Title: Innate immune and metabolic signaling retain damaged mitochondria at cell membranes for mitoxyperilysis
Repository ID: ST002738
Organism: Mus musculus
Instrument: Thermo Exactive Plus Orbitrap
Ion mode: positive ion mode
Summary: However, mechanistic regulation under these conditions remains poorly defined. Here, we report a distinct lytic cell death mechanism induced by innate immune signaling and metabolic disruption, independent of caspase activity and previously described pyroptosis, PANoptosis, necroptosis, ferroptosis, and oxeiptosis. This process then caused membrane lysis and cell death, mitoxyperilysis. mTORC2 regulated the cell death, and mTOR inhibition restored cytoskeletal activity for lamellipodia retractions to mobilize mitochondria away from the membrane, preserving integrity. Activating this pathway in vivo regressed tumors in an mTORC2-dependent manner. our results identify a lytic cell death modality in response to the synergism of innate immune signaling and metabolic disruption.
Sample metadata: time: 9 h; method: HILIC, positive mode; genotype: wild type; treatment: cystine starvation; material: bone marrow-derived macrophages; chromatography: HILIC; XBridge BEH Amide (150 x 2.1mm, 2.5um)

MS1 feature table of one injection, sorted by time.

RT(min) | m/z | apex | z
3.36 | 113.071 | 8.5e5 | -
3.36 | 145.122 | 8.4e5 | -
3.36 | 100.039 | 7.9e5 | -
3.36 | 121.063 | 7.9e5 | -
3.36 | 156.077 | 7.8e5 | -
3.36 | 95.060 | 7.4e5 | -
3.36 | 115.050 | 7.1e5 | -
3.36 | 126.102 | 7.1e5 | -
3.36 | 87.044 | 7.0e5 | -
3.36 | 96.055 | 6.5e5 | -
3.36 | 164.101 | 6.4e5 | -
3.36 | 79.029 | 5.6e5 | -
3.36 | 119.081 | 5.5e5 | -
3.36 | 140.058 | 4.4e5 | -
3.36 | 96.068 | 4.3e5 | -
3.36 | 69.045 | 4.0e5 | -
3.36 | 86.084 | 3.7e5 | -
3.36 | 108.068 | 3.2e5 | -
3.36 | 190.108 | 3.1e5 | -
3.36 | 111.079 | 3.0e5 | -
3.36 | 169.084 | 2.5e5 | -
3.36 | 141.085 | 2.5e5 | -
3.36 | 124.124 | 2.2e5 | -
3.51 | 712.232 | 6.0e5 | -
3.51 | 713.232 | 5.2e5 | -
3.51 | 681.417 | 3.6e5 | -
3.51 | 355.068 | 3.6e5 | -
3.59 | 764.570 | 3.1e5 | 1
3.59 | 779.553 | 2.9e5 | -
3.63 | 538.144 | 2.7e6 | -
3.63 | 521.117 | 1.6e6 | -
3.63 | 647.457 | 1.1e6 | 1
3.63 | 223.063 | 4.6e5 | -
3.63 | 370.403 | 3.0e5 | -
3.67 | 371.100 | 5.9e5 | -
3.70 | 531.274 | 2.5e6 | -
3.70 | 149.023 | 1.6e6 | -
3.70 | 163.112 | 1.4e6 | -
3.70 | 279.158 | 8.3e5 | -
3.74 | 640.391 | 6.2e5 | 2
3.74 | 332.870 | 6.1e5 | 3
3.74 | 499.305 | 5.3e5 | -
3.78 | 713.419 | 3.1e6 | 1
3.78 | 352.232 | 2.7e6 | 1
3.78 | 368.387 | 2.3e6 | 1
3.78 | 195.101 | 1.4e6 | -
3.78 | 340.356 | 1.1e6 | -
3.78 | 167.070 | 8.2e5 | -
3.78 | 397.200 | 6.7e5 | -
3.78 | 263.127 | 6.3e5 | -
3.78 | 380.263 | 6.1e5 | -
3.78 | 255.195 | 5.9e5 | -
3.78 | 297.081 | 3.9e5 | -
3.78 | 749.395 | 3.9e5 | -
3.78 | 183.185 | 3.7e5 | -
3.78 | 265.215 | 2.3e5 | -
3.82 | 574.284 | 2.8e6 | -
3.82 | 280.175 | 1.7e6 | 1
3.82 | 201.123 | 1.7e6 | -
3.82 | 366.247 | 1.6e6 | -
3.82 | 396.216 | 1.5e6 | -
3.82 | 266.159 | 1.3e6 | -
3.82 | 235.132 | 1.2e6 | -
3.82 | 263.148 | 9.4e5 | -
3.82 | 179.106 | 8.3e5 | -
3.82 | 237.184 | 5.2e5 | -
3.82 | 209.153 | 4.8e5 | -
3.82 | 429.235 | 3.2e5 | -
3.82 | 199.169 | 2.9e5 | -
3.82 | 241.179 | 2.6e5 | -
3.82 | 74.103 | 2.1e5 | -
3.86 | 354.372 | 3.2e6 | -
3.86 | 195.138 | 1.8e6 | -
3.86 | 382.403 | 1.3e6 | -
3.86 | 358.221 | 1.2e6 | -
3.86 | 284.294 | 9.8e5 | -
3.86 | 213.148 | 8.2e5 | -
3.86 | 221.117 | 8.0e5 | -
3.86 | 272.185 | 3.3e5 | -
3.90 | 278.195 | 2.6e6 | -
3.90 | 322.221 | 2.4e6 | -
3.90 | 236.149 | 1.5e6 | -
3.90 | 322.185 | 1.2e6 | -
3.90 | 277.164 | 1.1e6 | -
3.90 | 223.169 | 6.4e5 | -
3.90 | 111.080 | 5.4e5 | -
3.90 | 284.185 | 5.1e5 | -
3.90 | 171.101 | 4.7e5 | -
3.90 | 314.232 | 3.6e5 | -
3.90 | 267.231 | 3.4e5 | -
3.90 | 177.127 | 3.0e5 | -
3.90 | 205.122 | 2.5e5 | -
3.90 | 253.215 | 2.2e5 | -
3.94 | 151.096 | 1.0e6 | -
3.94 | 169.122 | 8.1e5 | -
3.94 | 279.122 | 5.9e5 | -
3.94 | 425.774 | 4.4e5 | -
3.94 | 263.163 | 2.8e5 | -
3.94 | 281.247 | 2.6e5 | -
3.94 | 207.174 | 2.2e5 | -
